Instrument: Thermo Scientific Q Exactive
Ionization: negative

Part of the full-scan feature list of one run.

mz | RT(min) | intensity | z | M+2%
122.033 | 3.00 | 2.8e5 | - | -
254.015 | 3.00 | 2.0e5 | - | -
99.926 | 3.00 | 1.2e5 | - | -
161.065 | 3.00 | 1.0e5 | - | -
322.069 | 3.00 | 9.7e4 | - | -
165.056 | 3.00 | 6.9e4 | - | -
288.013 | 3.00 | 4.5e4 | - | -
343.118 | 3.00 | 3.8e4 | - | -
143.916 | 3.02 | 9.2e4 | - | -
98.025 | 3.04 | 2.1e5 | - | -
384.088 | 3.04 | 2.0e5 | - | -
74.024 | 3.04 | 1.9e5 | - | -
319.094 | 3.04 | 1.4e5 | - | -
259.073 | 3.04 | 1.1e5 | - | -
215.103 | 3.04 | 7.5e4 | - | -
131.084 | 3.04 | 7.1e4 | - | -
418.001 | 3.04 | 5.1e4 | - | -
497.172 | 3.04 | 4.1e4 | - | -
531.084 | 3.04 | 3.9e4 | - | -
206.049 | 3.04 | 3.5e4 | - | -
224.803 | 3.04 | 3.4e4 | - | -
456.202 | 3.04 | 3.1e4 | - | -
132.992 | 3.04 | 3.1e4 | - | -
349.080 | 3.05 | 1.3e5 | - | -
112.041 | 3.05 | 1.1e5 | - | -
238.088 | 3.05 | 1.0e5 | - | -
180.981 | 3.05 | 8.7e4 | - | -
181.029 | 3.05 | 8.2e4 | - | -
113.036 | 3.05 | 5.8e4 | - | -
142.051 | 3.05 | 5.4e4 | - | -
196.073 | 3.05 | 5.3e4 | - | -
215.067 | 3.05 | 5.3e4 | - | -
168.981 | 3.05 | 5.0e4 | - | -
169.050 | 3.05 | 5.0e4 | - | -
201.088 | 3.05 | 4.1e4 | - | -
286.141 | 3.05 | 4.1e4 | - | -
230.103 | 3.05 | 3.8e4 | - | -
185.022 | 3.06 | 2.2e5 | - | -
114.936 | 3.06 | 1.9e5 | - | -
173.057 | 3.06 | 1.7e5 | - | -
